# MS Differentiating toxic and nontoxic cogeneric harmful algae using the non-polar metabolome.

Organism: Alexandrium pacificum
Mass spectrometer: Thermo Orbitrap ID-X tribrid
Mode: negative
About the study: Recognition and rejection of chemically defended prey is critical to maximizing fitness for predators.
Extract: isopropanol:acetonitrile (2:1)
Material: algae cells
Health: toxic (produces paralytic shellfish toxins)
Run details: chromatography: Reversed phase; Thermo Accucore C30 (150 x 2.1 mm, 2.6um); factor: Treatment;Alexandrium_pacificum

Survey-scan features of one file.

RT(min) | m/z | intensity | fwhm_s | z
2.54 | 772.501 | 1.8e5 | 3 | -
2.54 | 727.418 | 1.8e5 | 4 | -
2.54 | 546.345 | 1.5e5 | 2 | -
2.54 | 823.594 | 1.3e5 | 7 | -
2.54 | 458.349 | 1.3e5 | 5 | -
2.54 | 697.434 | 1.3e5 | 5 | -
2.54 | 577.410 | 1.2e5 | 4 | -
2.54 | 619.494 | 1.2e5 | 5 | -
2.54 | 776.481 | 1.2e5 | 5 | -
2.55 | 479.411 | 6.7e5 | 10 | -
2.55 | 839.564 | 5.6e5 | 6 | 1
2.55 | 681.458 | 3.8e5 | 10 | 1
2.55 | 855.595 | 3.7e5 | 4 | 1
2.55 | 299.099 | 3.2e5 | 14 | -
2.55 | 742.466 | 3.0e5 | 7 | -
2.55 | 668.425 | 2.2e5 | 6 | -
2.55 | 629.380 | 2.1e5 | 6 | -
2.55 | 707.474 | 2.1e5 | 13 | -
2.55 | 914.568 | 1.4e5 | 2 | -
2.55 | 635.452 | 1.2e5 | 3 | -
2.55 | 723.469 | 1.2e5 | 10 | -
2.55 | 524.478 | 1.1e5 | 6 | -
2.55 | 919.546 | 1.1e5 | 3 | -
2.56 | 498.425 | 3.7e5 | 10 | -
2.56 | 961.517 | 2.5e5 | 3 | -
2.56 | 1033.575 | 2.1e5 | 4 | -
2.56 | 729.458 | 1.9e5 | 7 | -
2.56 | 799.410 | 1.7e5 | 4 | -
2.56 | 1365.976 | 1.4e5 | 11 | -
2.56 | 853.543 | 1.1e5 | 3 | -
2.57 | 491.411 | 4.1e5 | 7 | -
2.57 | 949.517 | 3.0e5 | 3 | -
2.57 | 609.400 | 3.0e5 | 5 | 1
2.57 | 525.381 | 2.9e5 | 4 | -
2.57 | 675.424 | 1.6e5 | 5 | -
2.57 | 613.386 | 1.4e5 | 3 | -
2.57 | 826.532 | 1.1e5 | 3 | -
2.58 | 521.459 | 4.6e5 | 6 | -
2.58 | 523.474 | 3.3e5 | 11 | -
2.58 | 830.564 | 2.6e5 | 3 | -
2.58 | 876.585 | 2.3e5 | 9 | -
2.58 | 480.415 | 2.2e5 | 8 | -
2.58 | 327.254 | 1.7e5 | 4 | -
2.58 | 433.273 | 1.6e5 | 4 | -
2.58 | 743.470 | 1.5e5 | 4 | -
2.58 | 421.369 | 1.4e5 | 3 | -
2.58 | 1902.035 | 1.3e5 | 2 | 1
2.58 | 783.436 | 1.3e5 | 3 | -
2.58 | 795.436 | 1.2e5 | 6 | -
2.59 | 869.575 | 5.5e5 | 4 | -
2.59 | 963.488 | 3.9e5 | 4 | -
2.59 | 669.437 | 2.7e5 | 8 | -
2.59 | 641.427 | 1.4e5 | 4 | -
2.59 | 564.367 | 1.1e5 | 2 | -
2.60 | 590.427 | 1.8e5 | 4 | -
2.60 | 1565.963 | 1.7e5 | 11 | -
2.60 | 828.548 | 1.6e5 | 6 | -
2.61 | 425.400 | 3.4e5 | 4 | 1
2.61 | 693.437 | 2.4e5 | 7 | -
2.61 | 792.472 | 1.5e5 | 2 | -
2.62 | 1112.922 | 4.1e5 | 5 | -
2.62 | 483.443 | 3.2e5 | 6 | -
2.62 | 667.552 | 3.1e5 | 11 | 1
2.62 | 529.366 | 3.1e5 | 6 | -
2.62 | 293.176 | 2.9e5 | 7 | -
2.62 | 705.458 | 2.5e5 | 12 | -
2.62 | 1162.920 | 2.2e5 | 6 | -
2.62 | 581.515 | 1.9e5 | 9 | -
2.62 | 793.584 | 1.8e5 | 13 | -
2.62 | 696.550 | 1.7e5 | 12 | -
2.62 | 593.515 | 1.5e5 | 9 | -
2.62 | 653.380 | 1.5e5 | 4 | -
2.62 | 809.615 | 1.4e5 | 5 | -
2.62 | 855.559 | 1.4e5 | 3 | -
2.62 | 452.383 | 1.3e5 | 7 | -
2.62 | 777.589 | 1.2e5 | 4 | -
2.63 | 609.510 | 7.3e5 | 16 | 1
2.63 | 159.975 | 6.5e5 | 11 | -
2.63 | 535.438 | 5.6e5 | 3 | -
2.63 | 511.401 | 5.2e5 | 4 | -
2.63 | 459.363 | 5.0e5 | 2 | -
2.63 | 549.454 | 4.7e5 | 9 | 1
2.63 | 475.328 | 4.3e5 | 4 | -
2.63 | 625.505 | 4.2e5 | 4 | 1
2.63 | 682.490 | 4.1e5 | 4 | 1
2.63 | 555.462 | 4.0e5 | 10 | 1
2.63 | 883.591 | 4.0e5 | 6 | 1
2.63 | 674.467 | 3.7e5 | 3 | -
2.63 | 678.495 | 3.6e5 | 4 | -
2.63 | 761.488 | 3.3e5 | 3 | -
2.63 | 653.536 | 3.3e5 | 7 | -
2.63 | 621.509 | 3.0e5 | 4 | 1
2.63 | 773.440 | 2.9e5 | 7 | 1
2.63 | 439.391 | 2.9e5 | 2 | -
2.63 | 768.482 | 2.8e5 | 3 | -
2.63 | 843.489 | 2.8e5 | 6 | -
2.63 | 709.562 | 2.7e5 | 4 | -
2.63 | 583.494 | 2.6e5 | 10 | -
2.63 | 739.573 | 2.5e5 | 4 | -
2.63 | 499.322 | 2.4e5 | 3 | -
2.63 | 767.451 | 2.3e5 | 5 | -
2.63 | 381.337 | 2.3e5 | 6 | -
2.63 | 723.578 | 2.0e5 | 28 | -
2.63 | 655.515 | 2.0e5 | 4 | -
2.63 | 463.343 | 2.0e5 | 4 | -
2.63 | 725.419 | 1.8e5 | 9 | -
2.63 | 680.519 | 1.7e5 | 5 | -
2.63 | 738.561 | 1.6e5 | 13 | -
2.63 | 666.503 | 1.5e5 | 4 | -
2.63 | 641.381 | 1.5e5 | 9 | -
2.63 | 863.528 | 1.4e5 | 4 | -
2.63 | 655.396 | 1.3e5 | 4 | -
2.64 | 1044.524 | 7.2e5 | 7 | 1
2.64 | 353.163 | 7.1e5 | 3 | -
2.64 | 658.472 | 6.9e5 | 2 | 1
2.64 | 607.494 | 6.6e5 | 3 | 1
2.64 | 651.520 | 5.7e5 | 4 | 1
2.64 | 665.536 | 5.5e5 | 3 | 1
2.64 | 881.509 | 5.4e5 | 6 | 1
2.64 | 637.505 | 5.1e5 | 4 | 1
2.64 | 553.483 | 4.9e5 | 3 | 1
2.64 | 623.525 | 4.8e5 | 3 | 1
2.64 | 569.478 | 4.8e5 | 6 | 1
2.64 | 767.510 | 4.7e5 | 4 | -
2.64 | 723.542 | 4.6e5 | 4 | 1
2.64 | 681.531 | 4.6e5 | 5 | 1
2.64 | 509.386 | 4.4e5 | 3 | -
2.64 | 909.481 | 4.3e5 | 2 | -
2.64 | 751.477 | 4.3e5 | 3 | 1
2.64 | 231.932 | 4.2e5 | 6 | -
2.64 | 698.521 | 4.2e5 | 4 | -
2.64 | 768.514 | 4.1e5 | 3 | -
2.64 | 667.515 | 3.9e5 | 13 | -
2.64 | 717.435 | 3.8e5 | 3 | -
2.64 | 505.427 | 3.7e5 | 4 | -
2.64 | 707.547 | 3.4e5 | 4 | 1
2.64 | 1014.535 | 3.4e5 | 3 | -
2.64 | 897.504 | 3.4e5 | 7 | 1
2.64 | 679.552 | 3.4e5 | 4 | -
2.64 | 721.562 | 3.2e5 | 4 | 1
2.64 | 693.531 | 3.0e5 | 4 | -
2.64 | 772.477 | 2.9e5 | 5 | -
2.64 | 799.477 | 2.9e5 | 4 | -
2.64 | 649.505 | 2.8e5 | 4 | 1
2.64 | 654.495 | 2.8e5 | 3 | -
2.64 | 673.408 | 2.8e5 | 4 | -
2.64 | 563.467 | 2.6e5 | 9 | -
2.64 | 684.505 | 2.6e5 | 3 | -
2.64 | 621.437 | 2.5e5 | 2 | -
2.64 | 684.477 | 2.4e5 | 10 | -
2.64 | 547.377 | 2.4e5 | 3 | -
2.64 | 685.407 | 2.3e5 | 8 | -
2.64 | 725.558 | 2.2e5 | 6 | -
2.64 | 795.600 | 2.2e5 | 4 | -
2.64 | 727.417 | 2.0e5 | 4 | -
2.64 | 654.503 | 2.0e5 | 10 | -
2.64 | 821.615 | 2.0e5 | 6 | -
2.64 | 781.584 | 2.0e5 | 5 | -
2.64 | 497.349 | 2.0e5 | 4 | -
2.64 | 799.456 | 2.0e5 | 6 | -
2.64 | 779.604 | 1.9e5 | 4 | -
2.64 | 775.478 | 1.9e5 | 7 | -
2.64 | 808.522 | 1.8e5 | 3 | -
2.64 | 737.593 | 1.8e5 | 5 | -
2.64 | 683.547 | 1.7e5 | 20 | -
2.64 | 681.567 | 1.7e5 | 4 | -
2.64 | 470.394 | 1.7e5 | 7 | -
2.64 | 611.525 | 1.6e5 | 7 | -
2.64 | 635.416 | 1.5e5 | 6 | -
2.64 | 691.552 | 1.5e5 | 11 | -
2.64 | 585.400 | 1.5e5 | 3 | -
2.64 | 683.428 | 1.5e5 | 4 | -
2.64 | 763.573 | 1.5e5 | 12 | -
2.64 | 697.453 | 1.4e5 | 9 | -
2.64 | 636.529 | 1.4e5 | 17 | -
2.64 | 749.594 | 1.4e5 | 15 | -
2.64 | 655.424 | 1.3e5 | 3 | -
2.64 | 767.604 | 1.2e5 | 5 | -
2.65 | 771.428 | 5.9e5 | 4 | 1
2.65 | 755.474 | 4.9e5 | 6 | 1
2.65 | 667.479 | 4.3e5 | 6 | 1
2.65 | 761.467 | 2.9e5 | 4 | -
2.65 | 497.458 | 2.8e5 | 9 | -
2.65 | 594.395 | 2.8e5 | 3 | -
2.65 | 656.456 | 2.7e5 | 4 | 1
2.65 | 680.474 | 2.6e5 | 9 | -
2.65 | 969.507 | 2.1e5 | 4 | -
2.65 | 723.484 | 2.1e5 | 4 | -
2.65 | 735.578 | 2.0e5 | 15 | -
2.65 | 765.589 | 1.8e5 | 23 | -
2.65 | 256.237 | 1.6e5 | 4 | -
2.65 | 716.451 | 1.6e5 | 4 | -
2.65 | 715.418 | 1.5e5 | 13 | -
2.65 | 707.510 | 1.3e5 | 4 | -
2.65 | 719.547 | 1.3e5 | 9 | -
2.65 | 637.447 | 1.3e5 | 3 | -
2.65 | 1089.511 | 4.6e5 | 5 | 1
2.65 | 897.607 | 2.6e5 | 3 | -
2.65 | 903.536 | 2.5e5 | 3 | -
2.65 | 933.546 | 2.4e5 | 6 | -
